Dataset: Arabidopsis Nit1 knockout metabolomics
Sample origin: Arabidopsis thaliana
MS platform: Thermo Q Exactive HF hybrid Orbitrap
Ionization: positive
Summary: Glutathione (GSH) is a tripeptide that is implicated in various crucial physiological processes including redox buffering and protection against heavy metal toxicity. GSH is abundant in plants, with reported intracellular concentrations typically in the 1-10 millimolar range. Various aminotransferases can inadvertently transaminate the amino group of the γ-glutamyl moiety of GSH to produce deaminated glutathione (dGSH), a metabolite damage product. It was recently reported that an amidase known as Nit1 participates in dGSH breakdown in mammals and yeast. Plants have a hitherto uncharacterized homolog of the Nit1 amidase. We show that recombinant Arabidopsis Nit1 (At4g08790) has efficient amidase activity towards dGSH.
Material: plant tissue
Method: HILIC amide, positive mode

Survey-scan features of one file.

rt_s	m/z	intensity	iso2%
470	308.0534	5.8e5	-
470	67.5240	4.5e5	-
470	323.1638	5.5e5	-
470	118.0652	1.8e6	-
470	437.1494	1.2e6	-
470	261.1084	8.6e5	-
471	292.1329	2.5e6	3
472	222.1161	1.6e6	6
472	314.1825	7.1e5	-
472	77.0389	5.5e5	-
473	355.1138	7.2e5	-
473	377.0959	7.1e5	-
473	300.1082	4.5e5	-
473	464.2872	3.8e6	4
473	169.0973	1.1e6	-
473	484.1431	1.0e6	-
473	244.1659	7.0e5	-
473	500.1169	5.8e5	-
473	138.0551	4.2e5	-
474	292.2022	1.0e6	-
474	233.1862	7.4e5	-
474	200.1032	5.0e5	-
474	102.1279	1.1e6	-
474	220.1181	8.9e5	-
474	204.0869	4.9e5	-
475	248.1131	2.6e6	-
475	230.1026	9.8e5	-
475	178.9928	5.8e5	-
476	161.0922	2.2e6	-
476	116.0707	1.2e6	-
476	234.1087	6.7e5	-
476	180.0691	6.1e5	-
476	93.0729	6.7e5	-
476	214.1020	6.4e5	-
476	106.0500	5.2e5	-
477	157.0777	7.4e5	-
477	173.0517	7.0e5	-
477	252.1444	2.8e6	-
477	136.0927	2.5e6	-
477	189.1235	2.5e6	-
477	132.0768	2.3e6	-
477	323.1241	1.1e6	-
477	98.0602	5.3e5	-
477	117.0851	4.6e5	-
478	118.0864	3.7e6	-
478	86.0602	1.3e6	-
478	170.1177	1.0e6	-
478	206.0848	6.9e5	-
478	258.1451	5.7e5	-
478	92.0370	5.5e5	-
478	286.1765	4.2e5	-
478	648.1422	2.0e6	14
478	116.0707	1.8e6	-
478	144.0656	1.3e6	-
478	303.1377	7.5e5	-
478	365.1825	7.0e5	-
478	184.0736	6.3e5	-
478	114.0551	5.2e5	-
479	332.1455	1.7e6	-
479	249.0374	1.6e6	-
479	300.1293	5.6e5	-
479	265.0678	5.6e5	-
479	351.1267	4.9e5	-
479	304.1772	1.1e6	-
479	188.1283	7.9e5	-
479	185.1762	4.8e5	-
480	118.0652	1.8e6	-
480	214.0803	7.8e5	-
480	198.0877	6.2e5	-
480	255.0453	4.8e5	-
480	214.1002	5.3e5	-
481	129.1023	2.0e6	-
482	74.0965	4.0e6	-
482	275.1240	1.2e6	-
482	102.0551	9.5e5	-
482	199.0481	6.2e5	-
482	92.0370	5.1e5	-
482	266.1601	1.2e6	-
483	302.1449	2.9e6	-
483	374.1660	9.2e5	-
483	123.0653	8.6e5	-
483	144.0657	8.3e5	-
483	148.0969	8.2e5	-
483	130.0500	4.1e6	-
483	330.1761	2.9e6	-
483	429.0290	2.5e6	14
483	408.0996	2.1e6	7
483	132.0656	1.8e6	-
483	183.0742	1.6e6	-
483	84.0445	1.5e6	-
483	156.1133	1.1e6	-
483	205.1185	1.1e6	-
483	146.0812	1.0e6	-
483	285.1183	8.8e5	-
483	233.1862	8.2e5	-
483	106.0500	7.6e5	-
483	312.1306	7.0e5	-
483	76.7733	5.3e5	-
483	372.0839	4.6e5	-
484	258.1185	1.7e6	-
484	223.0814	6.7e5	-
484	286.1498	6.6e5	-
484	212.0227	6.0e5	-
484	351.1265	5.7e5	-
485	191.1028	1.8e6	-
485	395.1928	8.9e5	-
485	192.0690	8.8e5	-
485	335.0952	6.3e5	-
485	214.1018	7.4e5	-
485	77.0390	7.1e5	-
486	134.0973	1.3e6	-
486	879.8801	7.3e5	-
486	880.0798	5.8e5	-
486	90.0551	2.3e6	-
486	879.6791	5.9e5	-
487	118.0864	3.2e6	-
487	233.0923	2.6e6	-
487	134.0973	2.4e6	-
487	189.1235	2.2e6	-
487	404.1767	7.9e5	-
487	159.0765	7.2e5	-
487	83.0605	6.6e5	-
487	197.0898	2.0e6	-
487	213.0639	1.2e6	-
487	217.1186	9.2e5	-
487	287.0698	8.8e5	-
487	112.0870	5.5e5	-
488	84.0445	1.7e6	-
488	142.0476	1.5e6	-
488	121.0626	6.9e5	-
488	164.0295	5.2e5	-
488	249.0373	3.5e6	7
488	232.0583	1.4e6	-
488	329.1347	7.9e5	-
488	330.1397	7.6e5	-
488	164.0918	7.2e5	-
488	258.1105	6.1e5	-
488	196.0641	4.5e5	-
488	351.0692	4.2e5	-
488	248.0322	3.1e6	-
488	210.0964	7.9e5	-
489	175.1191	3.7e6	-
489	147.0765	2.9e6	-
489	230.0824	1.0e6	-
489	187.1079	1.0e6	-
489	246.0563	8.0e5	-
489	227.1006	7.9e5	-
489	243.0744	7.7e5	-
489	177.0871	7.6e5	-
489	219.0978	7.2e5	88
489	564.1985	7.0e5	-
489	162.0949	5.9e5	-
489	173.0923	2.1e6	-
489	203.1140	1.2e6	-
489	293.0846	1.1e6	-
489	156.0769	4.8e5	-
490	286.0925	1.6e6	-
490	184.0728	1.4e6	-
490	244.0947	1.3e6	-
490	233.1131	1.2e6	-
490	229.0322	6.1e5	-
491	365.1060	8.4e5	-
491	214.1012	6.5e5	-
491	193.0821	5.1e5	-
491	118.0864	2.8e6	-
492	131.1293	2.6e6	-
492	165.0872	7.1e5	-
492	233.1862	7.0e5	-
493	134.0813	4.0e6	-
493	161.0923	6.0e5	-
493	502.2625	4.5e5	-
494	278.0639	1.6e6	-
494	64.0190	1.5e6	-
494	294.0378	1.1e6	-
494	64.0201	8.8e5	-
494	314.1349	4.4e5	-
495	118.0653	1.9e6	-
495	73.0289	4.6e5	-
496	74.0965	3.7e6	-
496	118.0863	3.2e6	-
496	233.0634	2.4e6	-
496	388.1354	1.6e6	-
496	331.1504	1.2e6	-
496	345.0794	4.4e5	-
496	84.0445	1.4e6	-
496	124.0870	9.3e5	-
496	125.0711	6.8e5	-
496	115.0867	5.8e5	-
496	170.1652	5.6e5	-
496	157.0972	4.5e5	-
496	206.1025	4.3e5	-
497	312.1304	7.4e5	-
497	707.2222	7.0e5	-
497	91.2744	5.2e5	-
498	254.1137	1.4e6	-
498	176.0918	5.3e5	-
498	256.1023	5.0e5	-
498	251.1062	4.8e5	-
498	69.0336	2.3e6	-
498	84.0445	1.6e6	-
